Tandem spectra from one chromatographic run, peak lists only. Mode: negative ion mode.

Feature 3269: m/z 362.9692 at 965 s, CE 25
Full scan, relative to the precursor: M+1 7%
HIGH (above 50% of base peak): 202.0788 318.9798
MID (15-50%): 168.9893
LOW (below 15%): 118.9923 202.0961 202.1006 202.1080 319.9835 202.0430 169.9931 202.8866 202.1131

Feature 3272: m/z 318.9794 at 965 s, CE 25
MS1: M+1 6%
HIGH (above 50% of base peak): 202.0788 168.9893 318.9798
MID (15-50%): 118.9923
LOW (below 15%): 202.1010 202.1074 202.0444 202.0496 202.8877 202.1142 169.9927

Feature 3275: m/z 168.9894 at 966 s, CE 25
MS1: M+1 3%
HIGH (above 50% of base peak): 168.9893
LOW (below 15%): 69.4080 54.6043 54.3623 163.2657 129.6864 109.2107 70.9846 116.0278

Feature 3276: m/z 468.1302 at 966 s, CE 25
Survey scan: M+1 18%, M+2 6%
HIGH (above 50% of base peak): 202.0788
LOW (below 15%): 202.1013 202.0497 376.1198 202.1073 394.1303 378.1355 291.0175

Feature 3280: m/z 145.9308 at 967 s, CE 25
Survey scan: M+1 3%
HIGH (above 50% of base peak): 101.0605 83.0498
MID (15-50%): 83.0524 118.9488 100.9334 56.9678 72.9887 139.9164 91.8595 76.0820

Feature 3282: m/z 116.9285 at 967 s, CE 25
HIGH (above 50% of base peak): 116.9282
MID (15-50%): 99.9255 73.0291
LOW (below 15%): 99.0087 79.9653 59.0135

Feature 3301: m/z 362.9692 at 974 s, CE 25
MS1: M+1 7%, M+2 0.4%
HIGH (above 50% of base peak): 202.0788 168.9893 318.9798
MID (15-50%): 118.9923
LOW (below 15%): 202.1011 202.1075 319.9834 202.8868 202.1137

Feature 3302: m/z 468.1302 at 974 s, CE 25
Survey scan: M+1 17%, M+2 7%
HIGH (above 50% of base peak): 202.0788
MID (15-50%): 394.1306 376.1199
LOW (below 15%): 422.1256 440.1364 378.1353 202.1010 202.0499 202.8871 202.1074 395.1325 377.1221 291.0182 202.0322 423.2759 412.1403

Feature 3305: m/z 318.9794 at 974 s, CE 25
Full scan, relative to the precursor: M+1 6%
HIGH (above 50% of base peak): 168.9893 318.9798 202.0788
MID (15-50%): 118.9923
LOW (below 15%): 202.1010 202.1075

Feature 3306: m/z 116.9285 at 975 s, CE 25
HIGH (above 50% of base peak): 116.9282 99.9255
MID (15-50%): 73.0291
LOW (below 15%): 99.0081

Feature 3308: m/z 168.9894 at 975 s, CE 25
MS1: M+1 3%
HIGH (above 50% of base peak): 168.9893
LOW (below 15%): 120.0678 57.0275 86.0641 64.8917 83.9113

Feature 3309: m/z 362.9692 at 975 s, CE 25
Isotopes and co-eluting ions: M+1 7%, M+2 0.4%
HIGH (above 50% of base peak): 202.0788
MID (15-50%): 168.9893 318.9797
LOW (below 15%): 118.9924 202.1011 202.1074 202.1143 319.9832

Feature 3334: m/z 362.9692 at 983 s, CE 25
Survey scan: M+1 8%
HIGH (above 50% of base peak): 202.0788 168.9893 318.9798
MID (15-50%): 118.9924
LOW (below 15%): 202.1012 202.1074 319.9830 169.9931 202.1138 202.8877

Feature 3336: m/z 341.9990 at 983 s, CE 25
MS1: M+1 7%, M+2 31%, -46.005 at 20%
HIGH (above 50% of base peak): 202.0788
LOW (below 15%): 252.0043 202.1010 295.9942 202.0504 211.1522 202.8890 150.9391

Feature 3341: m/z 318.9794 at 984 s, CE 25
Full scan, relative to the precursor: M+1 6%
HIGH (above 50% of base peak): 168.9893 318.9798 202.0788
MID (15-50%): 118.9923
LOW (below 15%): 202.1011 202.8892

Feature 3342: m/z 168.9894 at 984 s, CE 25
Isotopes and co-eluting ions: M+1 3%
HIGH (above 50% of base peak): 168.9893
LOW (below 15%): 69.8029 138.1907 69.2576 85.1380 58.3201 78.4792 80.1077 67.1931 65.0840 58.7062 71.6696 92.8278 63.4779

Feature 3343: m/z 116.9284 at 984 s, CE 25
HIGH (above 50% of base peak): 116.9282 99.9255
MID (15-50%): 73.0291
LOW (below 15%): 59.0134 99.0086 71.0500

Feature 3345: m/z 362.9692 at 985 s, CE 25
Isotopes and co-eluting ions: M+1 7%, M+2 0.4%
HIGH (above 50% of base peak): 202.0788
MID (15-50%): 168.9894 318.9796 118.9923
LOW (below 15%): 202.1012 202.0504 202.0446 319.9825 201.0715

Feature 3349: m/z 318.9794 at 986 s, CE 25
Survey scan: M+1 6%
HIGH (above 50% of base peak): 202.0788 168.9893 318.9797
MID (15-50%): 118.9923
LOW (below 15%): 202.1011 169.9927 202.1146 202.0385

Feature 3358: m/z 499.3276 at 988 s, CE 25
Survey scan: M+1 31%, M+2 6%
HIGH (above 50% of base peak): 202.0788
MID (15-50%): 499.3288
LOW (below 15%): 202.1012 202.0435 202.1074 453.3231 202.8865

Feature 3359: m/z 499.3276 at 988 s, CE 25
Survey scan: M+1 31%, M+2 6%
HIGH (above 50% of base peak): 202.0788
LOW (below 15%): 202.1013 202.0498 202.1073 499.3292 202.0444 202.8870

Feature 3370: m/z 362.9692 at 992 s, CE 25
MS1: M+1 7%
HIGH (above 50% of base peak): 202.0788 318.9798
MID (15-50%): 168.9893
LOW (below 15%): 118.9923 202.1011 202.1075 319.9830 169.9928

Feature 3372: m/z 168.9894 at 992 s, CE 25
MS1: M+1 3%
HIGH (above 50% of base peak): 168.9893
LOW (below 15%): 152.1994 57.9061 75.0961 92.9728

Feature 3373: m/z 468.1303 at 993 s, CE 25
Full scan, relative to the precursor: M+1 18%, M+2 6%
HIGH (above 50% of base peak): 202.0788
LOW (below 15%): 376.1197 394.1305 202.1011 378.1354 291.0178 202.0432 202.1078 202.8883 377.1225 395.1319

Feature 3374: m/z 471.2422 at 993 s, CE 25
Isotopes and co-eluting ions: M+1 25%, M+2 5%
HIGH (above 50% of base peak): 202.0788
MID (15-50%): 471.2420 424.2786
LOW (below 15%): 202.1010 202.0500 202.8867 425.2813 202.1139 150.9346

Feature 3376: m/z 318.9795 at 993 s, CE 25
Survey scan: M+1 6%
HIGH (above 50% of base peak): 168.9893 318.9798 202.0788
MID (15-50%): 118.9923
LOW (below 15%): 202.0959 202.1010 202.1075 202.1138 120.0123

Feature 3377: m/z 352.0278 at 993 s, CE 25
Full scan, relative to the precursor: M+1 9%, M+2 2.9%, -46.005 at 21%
HIGH (above 50% of base peak): 202.0788
LOW (below 15%): 218.0432 306.0228 202.1011 324.0335 234.0382 164.9312 262.0327 202.1142 202.0383 150.9151 146.9385 202.8893 174.8790

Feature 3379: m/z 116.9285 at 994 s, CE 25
HIGH (above 50% of base peak): 116.9282 99.9255
MID (15-50%): 73.0291
LOW (below 15%): 99.0084

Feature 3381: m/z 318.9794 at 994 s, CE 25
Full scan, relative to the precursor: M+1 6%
HIGH (above 50% of base peak): 168.9893 202.0788 318.9798
MID (15-50%): 118.9923
LOW (below 15%): 202.1007 169.9927 202.0444 119.9956 202.1143 150.9498 150.9421

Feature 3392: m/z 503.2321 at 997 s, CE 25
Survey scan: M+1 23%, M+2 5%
HIGH (above 50% of base peak): 202.0788
MID (15-50%): 503.2320
LOW (below 15%): 202.1011 202.0439 202.1077 201.0713

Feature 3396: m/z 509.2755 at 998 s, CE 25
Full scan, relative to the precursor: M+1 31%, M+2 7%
HIGH (above 50% of base peak): 202.0788
LOW (below 15%): 193.0354 509.2772 202.1011 202.0502 202.1080 202.1134 202.0389 202.8864 113.0240 202.0423

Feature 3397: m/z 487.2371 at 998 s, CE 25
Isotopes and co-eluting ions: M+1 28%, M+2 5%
HIGH (above 50% of base peak): 202.0788
MID (15-50%): 487.2385
LOW (below 15%): 202.1012 202.1074 202.8890 202.0430 96.9599 202.0388

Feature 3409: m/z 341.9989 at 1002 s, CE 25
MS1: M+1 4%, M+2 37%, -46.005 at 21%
HIGH (above 50% of base peak): 202.0788
LOW (below 15%): 252.0044 202.1011 202.0500 295.9944 202.8885 202.0383 120.0124 211.1525 150.9395 202.1141

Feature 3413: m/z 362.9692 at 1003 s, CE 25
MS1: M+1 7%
HIGH (above 50% of base peak): 202.0788 168.9893 318.9797
MID (15-50%): 118.9924
LOW (below 15%): 202.1011 202.1074 202.1137 202.8887 202.0385 319.9821

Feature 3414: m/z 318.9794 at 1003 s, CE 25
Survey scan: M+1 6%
HIGH (above 50% of base peak): 168.9893 318.9797 202.0788
MID (15-50%): 118.9923
LOW (below 15%): 202.1009 202.8883 202.1074 202.1136 202.0384

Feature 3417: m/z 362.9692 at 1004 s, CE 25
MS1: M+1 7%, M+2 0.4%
HIGH (above 50% of base peak): 202.0788
MID (15-50%): 168.9893 318.9797
LOW (below 15%): 202.0960 118.9923 202.1005 202.1075 202.8879 202.1137 202.0383 319.9823

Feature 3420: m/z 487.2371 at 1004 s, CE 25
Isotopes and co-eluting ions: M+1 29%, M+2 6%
HIGH (above 50% of base peak): 202.0788 487.2372
LOW (below 15%): 202.1013 96.9598 202.0321 202.1139

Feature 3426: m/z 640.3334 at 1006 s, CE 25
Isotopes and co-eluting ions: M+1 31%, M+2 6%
HIGH (above 50% of base peak): 202.0788
MID (15-50%): 640.3360
LOW (below 15%): 202.1011 464.3029 202.0503 202.1079 202.1134 202.8865

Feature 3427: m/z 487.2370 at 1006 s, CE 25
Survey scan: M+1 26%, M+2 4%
HIGH (above 50% of base peak): 202.0788
MID (15-50%): 487.2386
LOW (below 15%): 202.1012 299.2595 96.9598 202.1073 202.0434 150.9351

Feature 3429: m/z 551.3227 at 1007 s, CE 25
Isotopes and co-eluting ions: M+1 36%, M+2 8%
HIGH (above 50% of base peak): 202.0788
MID (15-50%): 551.3243
LOW (below 15%): 202.1012 202.1075 202.0381

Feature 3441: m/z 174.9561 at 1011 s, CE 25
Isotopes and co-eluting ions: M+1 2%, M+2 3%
HIGH (above 50% of base peak): 146.9610
MID (15-50%): 118.9660 150.9410
LOW (below 15%): 150.9349 146.8743

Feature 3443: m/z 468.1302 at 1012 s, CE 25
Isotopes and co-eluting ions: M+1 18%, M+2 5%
HIGH (above 50% of base peak): 202.0788
MID (15-50%): 394.1305
LOW (below 15%): 202.1011 378.1353 376.1197 202.0436 309.0287 202.1077 202.8874 395.1322 440.1355 412.1412 324.0336

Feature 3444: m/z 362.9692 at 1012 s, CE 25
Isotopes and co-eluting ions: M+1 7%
HIGH (above 50% of base peak): 202.0788 168.9894 318.9796
MID (15-50%): 118.9924
LOW (below 15%): 202.1013 202.0437 202.1074 202.8876 319.9828 202.1199 169.9927

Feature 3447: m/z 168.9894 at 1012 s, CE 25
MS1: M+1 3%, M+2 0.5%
HIGH (above 50% of base peak): 168.9893
LOW (below 15%): 83.7549 112.7607 54.0089 112.7708 66.5715 65.9506 56.3180 105.3917 52.3700 59.5610

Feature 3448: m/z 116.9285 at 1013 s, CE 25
HIGH (above 50% of base peak): 116.9282
MID (15-50%): 99.9255 73.0290
LOW (below 15%): 99.0086 59.0134

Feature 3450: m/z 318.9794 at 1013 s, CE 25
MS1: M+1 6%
HIGH (above 50% of base peak): 168.9893 318.9797 202.0788
MID (15-50%): 118.9923
LOW (below 15%): 202.1012 202.1076 202.0435

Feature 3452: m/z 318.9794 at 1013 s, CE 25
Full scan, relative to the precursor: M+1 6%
HIGH (above 50% of base peak): 168.9893 202.0788 318.9796
MID (15-50%): 118.9924
LOW (below 15%): 202.1011 202.0505 202.0440 169.9928 202.1075 150.9420

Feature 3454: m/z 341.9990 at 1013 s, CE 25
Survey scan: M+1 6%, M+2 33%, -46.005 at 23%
HIGH (above 50% of base peak): 202.0788
LOW (below 15%): 252.0045 202.1010 295.9940 211.1525 202.1078 314.0048 255.1426 202.8872

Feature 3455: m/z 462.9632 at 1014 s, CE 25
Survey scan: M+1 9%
HIGH (above 50% of base peak): 202.0788
LOW (below 15%): 202.1011 202.0499 202.0443 202.1073 202.8881 418.9735 202.1198 150.9376

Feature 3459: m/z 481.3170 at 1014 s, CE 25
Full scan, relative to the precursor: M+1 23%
HIGH (above 50% of base peak): 202.0788
LOW (below 15%): 202.1012 202.0437 202.0500 202.1074 202.8890 202.1200

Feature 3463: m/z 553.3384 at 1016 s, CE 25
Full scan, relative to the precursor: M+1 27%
HIGH (above 50% of base peak): 202.0788
MID (15-50%): 553.3403
LOW (below 15%): 202.1011 202.0498 202.0447 202.1073 202.8868

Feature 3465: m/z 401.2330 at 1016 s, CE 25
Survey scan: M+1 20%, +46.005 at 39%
HIGH (above 50% of base peak): 202.0788
LOW (below 15%): 401.2339 202.1011 202.0504 202.0445 331.1090 328.0107 357.0878 202.1191 202.8877

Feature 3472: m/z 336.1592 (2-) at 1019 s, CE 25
HIGH (above 50% of base peak): 202.0788
MID (15-50%): 336.1597
LOW (below 15%): 202.1012 202.0502 202.1080 202.1133 202.0389 202.8882 202.0425 201.2748

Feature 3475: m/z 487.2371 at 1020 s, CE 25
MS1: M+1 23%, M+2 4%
HIGH (above 50% of base peak): 202.0788 487.2372
LOW (below 15%): 202.1011 96.9599 202.0504 202.0384 202.1137 202.8869 297.2437

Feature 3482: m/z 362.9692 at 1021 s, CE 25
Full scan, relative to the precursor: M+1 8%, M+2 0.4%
HIGH (above 50% of base peak): 202.0788 168.9893
MID (15-50%): 318.9798 118.9923
LOW (below 15%): 202.1010 202.1075 202.0384

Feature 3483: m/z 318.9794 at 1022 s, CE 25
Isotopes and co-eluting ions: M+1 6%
HIGH (above 50% of base peak): 168.9893 318.9798 202.0788
MID (15-50%): 118.9923
LOW (below 15%): 202.1010 202.1075

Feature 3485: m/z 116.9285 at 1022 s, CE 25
HIGH (above 50% of base peak): 116.9282
MID (15-50%): 99.9255 73.0291
LOW (below 15%): 99.0082 59.0135 71.0499 66.9086 103.8625

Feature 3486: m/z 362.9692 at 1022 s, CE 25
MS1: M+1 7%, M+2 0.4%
HIGH (above 50% of base peak): 202.0788 168.9894
MID (15-50%): 318.9797
LOW (below 15%): 118.9924 202.1010 202.0432 202.1078 169.9928 202.8869

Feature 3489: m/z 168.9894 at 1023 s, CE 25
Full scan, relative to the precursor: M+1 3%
HIGH (above 50% of base peak): 168.9894
LOW (below 15%): 159.6860 165.5526 144.0529 64.5868 151.0155 100.1968 90.4047

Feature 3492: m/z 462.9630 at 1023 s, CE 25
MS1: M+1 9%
HIGH (above 50% of base peak): 202.0788
LOW (below 15%): 202.1012 202.0504 202.1074 202.0381 168.9896

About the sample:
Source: Homo sapiens
Acquired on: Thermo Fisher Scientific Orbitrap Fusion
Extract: methanol
Material: infant stool
Clinical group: maternal vitamin D deficient (25-D <20 ng/mL)
Sample: sample source: Infant Stool MS Ionization; chromatography: Reversed phase; Phenomenex Luna C18 (100 mm x 1 mm, 3-micron, 100 angstrom Pore); vitamin d status: Low
Study: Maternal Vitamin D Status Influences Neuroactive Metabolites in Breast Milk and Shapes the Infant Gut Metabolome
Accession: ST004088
